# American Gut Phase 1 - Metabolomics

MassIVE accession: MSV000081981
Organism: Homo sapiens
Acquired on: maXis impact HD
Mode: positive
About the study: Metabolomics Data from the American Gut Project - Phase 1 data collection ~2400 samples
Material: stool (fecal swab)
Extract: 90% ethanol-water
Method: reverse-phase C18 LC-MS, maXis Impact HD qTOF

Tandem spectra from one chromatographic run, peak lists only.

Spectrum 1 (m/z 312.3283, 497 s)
81.0711 (100); 123.1141 (81); 139.1116 (81); 149.0570 (65); 218.8608 (97); 219.0547 (73); 224.2389 (59); 235.2510 (51); 247.0401 (86); 249.1528 (86); 255.1164 (57); 270.2599 (49); 284.2896 (73); 310.3174 (92)

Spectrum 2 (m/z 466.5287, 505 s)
77.0377 (8); 98.9831 (8); 112.9670 (7); 137.1320 (5); 151.0702 (5); 162.9938 (6); 170.1233 (6); 180.1815 (6); 212.2369 (5); 223.1114 (6); 231.1682 (7); 233.1684 (6); 259.0244 (7); 283.1754 (6); 331.1976 (12); 337.2152 (6); 340.3307 (5); 347.1324 (5); 421.3632 (5); 447.3905 (5); 464.2838 (8); 466.5351 (100)

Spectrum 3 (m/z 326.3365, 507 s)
84.0835 (11); 85.0998 (5); 98.9676 (3); 131.0864 (4); 174.9909 (4); 178.1323 (6); 234.8999 (6); 235.8943 (3); 261.2580 (3); 275.2680 (6); 282.2713 (3); 282.3453 (4); 284.0768 (3); 284.1242 (4); 284.2943 (100); 285.2937 (22); 286.3065 (4); 290.1831 (4); 292.0795 (3); 324.3220 (5)

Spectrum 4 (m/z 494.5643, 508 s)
89.0586 (34); 96.0898 (11); 98.9833 (39); 107.0677 (9); 111.1181 (10); 116.9922 (9); 141.1678 (11); 145.0906 (12); 155.0829 (7); 155.1768 (8); 183.1382 (8); 239.1470 (7); 270.2838 (10); 315.2346 (8); 408.2860 (10); 433.2350 (7); 437.2159 (7); 473.3932 (8); 475.4070 (7); 477.3186 (8); 478.8082 (8); 494.5659 (100)

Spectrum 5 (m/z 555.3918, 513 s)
86.0582 (100); 87.0405 (46); 89.0612 (46); 102.0689 (44); 117.0777 (42); 119.0866 (39); 145.0912 (62); 160.1367 (42); 222.9705 (61); 291.2200 (48); 296.2619 (49); 310.3209 (62); 311.3094 (49); 363.7972 (35); 384.2901 (63); 393.2772 (42); 413.3464 (39); 434.4386 (58); 515.0757 (45); 552.4302 (73); 553.4964 (69); 553.8439 (44)

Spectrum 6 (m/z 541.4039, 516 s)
87.0438 (32); 103.0723 (6); 137.1309 (5); 142.0215 (6); 174.1114 (6); 175.1300 (11); 245.2002 (6); 282.2857 (10); 283.2821 (14); 290.7565 (9); 299.0562 (5); 300.3133 (7); 303.2398 (6); 347.2175 (5); 357.0655 (8); 358.0767 (6); 419.2989 (6); 466.0504 (7); 538.3805 (20); 538.5571 (15); 539.4293 (9); 541.4071 (100)

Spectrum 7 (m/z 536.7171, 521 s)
81.0324 (8); 87.0473 (13); 117.0901 (35); 125.1279 (6); 146.1126 (9); 175.1316 (6); 186.1237 (7); 215.1373 (15); 233.1755 (12); 240.2338 (7); 281.2893 (9); 282.2808 (56); 283.2786 (10); 313.1931 (11); 317.1742 (7); 339.3288 (100); 340.3250 (45); 341.3290 (14); 370.9770 (7); 488.3432 (7); 534.4259 (7); 534.5107 (6)

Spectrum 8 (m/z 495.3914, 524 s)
98.1027 (3); 98.9837 (100); 116.9872 (4); 123.1107 (3); 153.1259 (3); 156.9869 (2); 267.1042 (3); 267.1710 (10); 268.1344 (2); 268.1715 (6); 283.1866 (5); 364.1796 (3); 435.3127 (3); 435.3624 (25); 435.4216 (2); 436.3632 (11); 457.3380 (6); 476.3770 (2); 476.4864 (3); 492.2367 (3); 493.2139 (4); 493.5509 (5)

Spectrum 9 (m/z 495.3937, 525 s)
87.0431 (4); 98.9833 (100); 116.9931 (10); 267.1699 (29); 268.1729 (5); 285.1852 (4); 322.9911 (2); 435.3586 (25); 436.3619 (6); 457.3482 (8); 493.2251 (3)

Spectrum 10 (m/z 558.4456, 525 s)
81.0688 (21); 85.0943 (13); 87.0423 (10); 98.9864 (9); 121.0997 (27); 124.0867 (62); 135.1132 (10); 136.1278 (10); 177.1625 (13); 183.0668 (10); 223.1490 (9); 233.1854 (11); 235.1600 (10); 257.1938 (22); 261.2089 (10); 271.1540 (12); 277.2129 (100); 278.2155 (31); 355.0774 (12); 377.2108 (20); 555.4262 (66); 556.4418 (34)

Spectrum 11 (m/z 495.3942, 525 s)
87.0430 (2); 98.9831 (100); 116.9957 (9); 267.1717 (21); 268.1750 (3); 285.1810 (3); 435.3618 (23); 436.3664 (7); 457.3404 (5); 492.5525 (2)

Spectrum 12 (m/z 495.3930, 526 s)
98.9836 (100); 116.9909 (4); 157.0744 (3); 267.1689 (23); 311.9036 (2); 435.2536 (4); 435.3580 (25); 436.3702 (8); 457.3420 (7); 493.5519 (2)

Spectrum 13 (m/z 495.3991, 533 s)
98.9831 (100); 116.9927 (6); 267.1713 (18); 435.2720 (2); 435.3604 (33); 436.3646 (6); 437.3652 (2); 457.3411 (6); 492.5612 (2); 493.2148 (3)

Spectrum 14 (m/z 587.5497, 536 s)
87.0461 (8); 89.0551 (8); 117.0908 (13); 129.0539 (9); 176.1153 (6); 207.1431 (7); 215.1445 (6); 227.2035 (6); 233.1820 (8); 289.1677 (6); 357.2157 (8); 376.2056 (6); 445.4810 (7); 449.0592 (6); 558.0142 (18); 569.4095 (6); 584.5781 (8); 584.6288 (7); 585.4244 (11); 585.4654 (36); 586.0444 (6); 587.5536 (100)

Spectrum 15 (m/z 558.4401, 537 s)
81.0312 (19); 87.0441 (18); 115.0738 (6); 117.0898 (41); 118.0910 (7); 124.0854 (100); 166.1319 (6); 175.1317 (23); 176.1429 (16); 177.1186 (8); 186.1247 (17); 215.1794 (8); 233.1735 (12); 243.1553 (9); 255.1569 (6); 279.2256 (9); 407.2925 (7); 447.2896 (12); 487.3297 (7); 555.4092 (9); 556.3494 (6); 556.5888 (6)

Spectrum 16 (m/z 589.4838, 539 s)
107.0829 (6); 108.0842 (8); 115.0743 (12); 117.0905 (22); 157.1033 (8); 163.1444 (11); 175.1325 (7); 186.1042 (8); 186.1209 (8); 212.1701 (10); 215.1456 (8); 233.1742 (11); 310.3066 (22); 330.3181 (7); 348.2540 (9); 373.4401 (7); 475.1862 (9); 554.5091 (8); 558.0186 (19); 572.4702 (7); 587.0492 (8); 587.5502 (100)

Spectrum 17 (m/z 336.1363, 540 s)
89.0584 (22); 141.0545 (26); 142.1230 (30); 209.1893 (16); 220.0741 (26); 248.0647 (21); 278.0854 (74); 280.1019 (16); 288.0591 (19); 292.0709 (34); 292.0947 (81); 293.0767 (21); 304.0484 (24); 304.0976 (18); 306.0789 (40); 307.0787 (20); 319.1552 (21); 319.2714 (22); 320.0905 (100); 321.1102 (91); 321.2431 (27); 321.3059 (21)

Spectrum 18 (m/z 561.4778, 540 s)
98.9822 (3); 99.0805 (2); 124.0865 (28); 125.0838 (3); 130.0674 (2); 161.1333 (2); 209.1360 (2); 263.2642 (2); 264.1986 (2); 279.2318 (18); 281.2971 (10); 282.2781 (100); 283.2795 (4); 285.1766 (2); 299.3074 (9); 309.3249 (14); 310.2558 (2); 310.3093 (81); 310.3527 (3); 311.3046 (6); 327.3360 (12); 559.3828 (14)

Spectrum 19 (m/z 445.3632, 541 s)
100.1080 (26); 123.1145 (26); 133.0997 (15); 140.0479 (40); 147.1224 (40); 165.0506 (24); 233.2308 (27); 289.2943 (25); 301.2133 (23); 307.2372 (25); 307.2882 (31); 307.3154 (40); 398.2195 (32); 399.2422 (18); 419.3256 (23); 427.3352 (25); 429.0742 (15); 443.2265 (18); 443.3386 (100); 445.3641 (56)

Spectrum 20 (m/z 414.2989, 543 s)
76.0382 (11); 89.0590 (7); 95.0965 (8); 100.0768 (5); 119.0871 (15); 121.0982 (8); 127.0371 (6); 133.1053 (11); 158.0814 (10); 173.1306 (10); 201.1598 (11); 215.1811 (12); 224.1219 (10); 227.1805 (9); 264.1528 (8); 321.2563 (11); 339.1674 (6); 339.2588 (10); 366.4044 (8); 378.3634 (6); 412.4100 (10); 414.2963 (100)

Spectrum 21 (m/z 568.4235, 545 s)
117.0890 (4); 175.1311 (9); 233.1741 (4); 281.2940 (14); 282.2787 (100); 283.2834 (18); 284.2861 (3); 299.3044 (14); 300.3096 (5); 309.3256 (18); 310.3104 (87); 311.3126 (24); 327.3362 (15); 328.3440 (7); 565.5678 (83); 566.5676 (35)

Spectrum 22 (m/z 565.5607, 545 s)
115.0723 (2); 117.0897 (3); 146.1129 (2); 175.1304 (4); 233.1798 (2); 281.2932 (8); 282.2782 (54); 283.2789 (13); 284.2868 (1); 299.3061 (11); 300.3069 (1); 309.3249 (9); 310.3106 (55); 311.3120 (15); 327.3358 (12); 328.3385 (3); 547.5465 (1); 563.3809 (1); 565.5667 (100)

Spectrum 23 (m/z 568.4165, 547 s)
87.0439 (4); 117.0898 (11); 132.1031 (3); 157.1204 (2); 175.1306 (17); 233.1735 (5); 281.2934 (22); 282.2226 (3); 282.2774 (100); 283.2815 (19); 284.2916 (3); 299.3026 (16); 300.3091 (5); 309.3255 (20); 310.3097 (93); 311.3139 (23); 312.3161 (6); 327.3372 (23); 328.3388 (8); 565.4427 (3); 565.5689 (83); 566.5717 (36)

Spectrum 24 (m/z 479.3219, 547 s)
87.0429 (2); 98.9835 (100); 116.9929 (11); 267.1697 (17); 282.2813 (2); 311.1303 (2); 435.3638 (13); 436.3623 (6); 479.3233 (5)

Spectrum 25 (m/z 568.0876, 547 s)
115.0720 (2); 117.0900 (11); 146.1123 (3); 166.1293 (2); 175.1325 (6); 233.1745 (6); 281.2960 (15); 282.2296 (4); 282.2783 (96); 283.2817 (23); 284.2838 (4); 299.3079 (18); 300.3068 (5); 309.3248 (18); 310.3107 (100); 311.3129 (24); 327.2987 (2); 327.3364 (24); 328.3390 (9); 565.5671 (79); 566.5690 (41)

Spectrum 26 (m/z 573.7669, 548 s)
99.0759 (9); 101.0950 (11); 108.0856 (9); 115.0730 (24); 117.0906 (100); 135.1025 (10); 146.1080 (10); 157.1028 (11); 175.1324 (75); 186.1235 (10); 204.1523 (9); 215.1475 (15); 233.1798 (17); 244.1683 (10); 311.2889 (13); 371.2414 (9); 418.8043 (10); 427.2608 (9); 527.3611 (11); 545.3637 (14); 571.3907 (17); 572.0233 (11)

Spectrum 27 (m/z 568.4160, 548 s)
117.0897 (8); 137.1072 (3); 146.1116 (5); 157.1254 (3); 175.1328 (9); 233.1760 (3); 281.2937 (20); 282.2785 (89); 283.2806 (18); 291.2211 (3); 299.3037 (26); 300.3107 (6); 309.3212 (10); 310.3106 (80); 311.3124 (19); 312.3142 (3); 327.3391 (20); 328.3434 (9); 565.3282 (3); 565.4960 (5); 565.5666 (100); 566.5695 (49)

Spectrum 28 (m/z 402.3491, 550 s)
121.0643 (14); 136.0507 (15); 137.0544 (33); 150.0659 (8); 177.0859 (33); 195.1173 (5); 293.2121 (5); 387.3235 (6); 400.2382 (5); 402.3484 (100)

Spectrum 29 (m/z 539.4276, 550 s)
85.1016 (6); 87.0453 (10); 94.0901 (7); 160.0718 (6); 203.1281 (11); 227.1923 (6); 270.2772 (5); 281.2635 (8); 282.2816 (95); 283.2813 (24); 299.3094 (13); 348.3009 (7); 494.5486 (6); 499.3090 (6); 501.2777 (5); 522.4854 (7); 524.4979 (22); 536.6346 (6); 537.1561 (6); 537.2717 (13); 537.5347 (31); 539.4286 (100)

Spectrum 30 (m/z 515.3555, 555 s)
87.0441 (9); 91.0247 (7); 95.0852 (7); 98.9840 (15); 115.0743 (10); 123.0794 (8); 142.0303 (9); 149.0910 (10); 176.9553 (15); 185.9577 (9); 209.1179 (13); 265.0139 (7); 267.1854 (14); 283.2561 (6); 284.2650 (9); 308.8579 (9); 317.1781 (7); 379.0676 (7); 483.2915 (10); 512.2977 (8); 513.3370 (13); 515.3533 (100)

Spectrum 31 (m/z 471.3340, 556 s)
124.0362 (6); 175.1222 (9); 185.1554 (9); 214.9791 (6); 298.0663 (8); 301.1443 (7); 320.7798 (7); 367.3603 (10); 419.3108 (9); 440.3411 (5); 456.3051 (9); 467.5117 (4); 468.3910 (7); 468.5365 (16); 469.3913 (7); 471.3282 (100)

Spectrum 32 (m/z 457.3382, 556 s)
121.0127 (5); 170.0285 (4); 188.0405 (3); 264.0902 (6); 270.2424 (4); 277.2119 (6); 369.2273 (4); 411.2623 (4); 454.4135 (4); 454.9747 (4); 457.3389 (100)

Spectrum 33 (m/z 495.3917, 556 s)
80.9712 (4); 98.9832 (100); 116.9918 (11); 187.0354 (2); 267.1707 (16); 268.1664 (2); 285.1808 (3); 435.3615 (18); 457.3434 (7); 493.2014 (2); 493.2283 (4)

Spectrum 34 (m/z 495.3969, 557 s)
98.9835 (100); 116.9942 (3); 267.1715 (21); 268.1749 (3); 435.3617 (19); 436.3694 (5); 457.3456 (3)

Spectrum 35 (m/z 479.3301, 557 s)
87.0435 (3); 98.9830 (100); 116.9949 (12); 267.1697 (14); 268.1740 (2); 435.3551 (17); 436.3658 (10); 479.3248 (11)

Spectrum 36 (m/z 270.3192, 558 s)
124.0779 (52); 186.0441 (48); 189.1154 (100); 215.1031 (82); 224.0461 (85); 225.1136 (97); 230.2489 (55)

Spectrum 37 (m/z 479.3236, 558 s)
98.9833 (100); 116.9924 (6); 267.1714 (16); 268.1802 (5); 435.3610 (9); 436.3660 (5); 479.3254 (16)

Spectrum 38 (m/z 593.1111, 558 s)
100.0871 (11); 103.0369 (11); 117.0899 (100); 173.1113 (12); 175.1324 (64); 204.1491 (16); 215.1460 (18); 233.1707 (25); 242.1820 (12); 253.8443 (14); 273.1843 (39); 291.2186 (19); 292.3025 (14); 309.2346 (12); 310.3097 (50); 327.3402 (14); 331.2178 (11); 349.2679 (14); 576.3706 (14); 576.5797 (25); 590.3586 (14); 591.3702 (13)

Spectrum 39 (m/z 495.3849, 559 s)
98.9831 (100); 116.9960 (3); 267.1718 (23); 268.1746 (4); 285.1821 (4); 435.3591 (22); 436.3635 (7); 457.3501 (8); 493.2147 (3)

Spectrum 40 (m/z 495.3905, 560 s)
98.9835 (100); 116.9939 (9); 169.1936 (2); 267.1708 (16); 435.2943 (2); 435.3570 (18); 436.3586 (5); 454.3437 (2); 457.3451 (9); 458.3444 (2)

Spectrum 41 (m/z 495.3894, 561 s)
98.9837 (100); 100.9894 (3); 116.9917 (2); 187.0379 (3); 267.1704 (22); 268.1754 (8); 317.2076 (2); 407.1525 (2); 435.3587 (25); 436.3618 (7); 457.3412 (7); 492.3077 (3); 492.4668 (2)

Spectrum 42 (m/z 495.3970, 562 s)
87.0405 (4); 98.9834 (100); 116.9970 (4); 242.2879 (3); 253.1734 (2); 267.1688 (16); 268.1695 (3); 435.2542 (2); 435.3582 (18); 436.3550 (8); 457.3422 (9); 493.2246 (3)

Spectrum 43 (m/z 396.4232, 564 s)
121.0980 (4); 172.1687 (6); 196.1242 (3); 253.1653 (4); 275.1278 (4); 284.2894 (3); 304.1351 (4); 304.8044 (3); 334.2679 (3); 340.3503 (2); 396.4189 (100)

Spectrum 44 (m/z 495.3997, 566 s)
98.9835 (100); 116.9932 (7); 267.1688 (18); 268.1729 (5); 285.1846 (3); 435.3603 (21); 436.3586 (4); 457.3445 (9); 492.5434 (2); 493.2151 (3)

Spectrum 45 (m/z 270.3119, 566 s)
177.1624 (3); 251.1281 (3); 251.1636 (3); 251.2345 (4); 270.3136 (100)

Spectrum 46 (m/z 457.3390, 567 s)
177.1098 (2); 262.1948 (2); 270.3067 (2); 289.1423 (2); 414.2991 (4); 454.8394 (3); 454.9764 (3); 455.1860 (7); 455.2925 (4); 455.3314 (7); 457.3387 (100)

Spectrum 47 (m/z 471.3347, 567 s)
89.0585 (9); 98.9831 (6); 104.9905 (13); 149.1283 (5); 165.0862 (6); 166.0954 (6); 179.0653 (5); 199.1866 (4); 229.0492 (4); 246.2173 (9); 258.0880 (5); 292.2397 (3); 354.0942 (5); 451.3560 (3); 461.4491 (7); 468.3390 (3); 468.5214 (7); 471.3317 (100)

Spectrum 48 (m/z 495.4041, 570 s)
80.9721 (2); 87.0438 (2); 98.9838 (100); 116.9929 (7); 266.3312 (2); 267.1402 (3); 267.1715 (14); 268.1783 (5); 322.8053 (2); 337.0961 (2); 365.2008 (2); 393.7960 (2); 435.3564 (18); 436.3629 (7); 437.3789 (3); 457.3377 (7); 458.3094 (2); 472.7044 (2); 493.2263 (9); 493.5567 (4)

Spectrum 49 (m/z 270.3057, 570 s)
196.0604 (89); 215.1312 (100); 227.2560 (75)

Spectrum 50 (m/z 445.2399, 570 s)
107.9642 (9); 135.0822 (6); 251.0200 (8); 283.2651 (8); 341.1920 (10); 343.1964 (6); 362.9674 (6); 399.2440 (15); 442.4708 (5); 443.3398 (36); 445.2439 (100)

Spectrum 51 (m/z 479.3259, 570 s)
98.9833 (100); 116.9927 (9); 228.2364 (4); 267.1706 (10); 435.3540 (13); 436.3570 (7); 479.3198 (19)

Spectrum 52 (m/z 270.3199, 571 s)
85.1015 (67); 98.9837 (100)

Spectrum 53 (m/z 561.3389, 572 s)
95.0828 (6); 124.0410 (7); 124.0863 (85); 125.0895 (18); 128.0730 (8); 252.2692 (10); 264.2657 (18); 264.2903 (7); 265.2646 (12); 280.2599 (6); 281.2881 (14); 282.2758 (47); 283.2897 (7); 309.3180 (6); 310.3161 (8); 344.0795 (7); 403.0386 (7); 489.7910 (6); 544.5051 (16); 545.5197 (9); 559.3832 (100); 559.5184 (11)

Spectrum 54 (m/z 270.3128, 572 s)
101.0705 (4); 148.0877 (4); 207.0465 (5); 252.1205 (6); 258.7877 (3); 258.8987 (3); 270.3153 (100)

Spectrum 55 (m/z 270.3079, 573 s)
85.0966 (50); 95.0821 (100); 153.0899 (71); 213.1068 (82)

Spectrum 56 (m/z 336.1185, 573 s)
249.0759 (7); 278.0855 (24); 280.0918 (7); 280.1313 (9); 291.0852 (20); 292.0997 (30); 304.0557 (5); 304.0973 (12); 305.1071 (6); 306.0236 (13); 306.0652 (15); 318.0867 (6); 318.8531 (7); 319.1466 (7); 319.2205 (7); 320.0850 (25); 320.3310 (5); 321.0990 (21); 321.3230 (7); 336.1192 (100)

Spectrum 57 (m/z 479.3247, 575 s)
98.9468 (4); 98.9833 (100); 116.9925 (8); 124.9356 (2); 139.1184 (3); 172.1700 (2); 245.7778 (2); 263.1643 (3); 267.1714 (22); 268.1710 (2); 305.8099 (2); 332.1763 (2); 421.2264 (2); 432.3696 (3); 435.3598 (10); 436.3588 (4); 479.3249 (26)

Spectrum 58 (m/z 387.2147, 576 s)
89.0594 (13); 177.1111 (11); 283.1484 (8); 316.8622 (11); 341.1945 (19); 346.9668 (9); 384.4070 (7); 385.1930 (10); 385.2581 (100); 385.2874 (44)

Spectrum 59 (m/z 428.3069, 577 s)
131.0458 (67); 138.1030 (100); 221.1898 (95); 233.1554 (59); 369.2177 (59); 412.3091 (59); 425.1963 (74); 426.2670 (55)

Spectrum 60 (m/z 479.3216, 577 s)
80.9714 (3); 98.0177 (4); 98.9838 (100); 116.9934 (8); 124.9374 (11); 133.0892 (4); 171.1084 (2); 227.1990 (2); 266.2288 (2); 267.1677 (17); 267.8271 (2); 268.1765 (6); 283.1625 (2); 311.1397 (3); 371.2015 (2); 390.0465 (2); 416.2164 (2); 417.2197 (2); 435.3624 (8); 436.3631 (4); 476.3997 (3); 479.3262 (51)
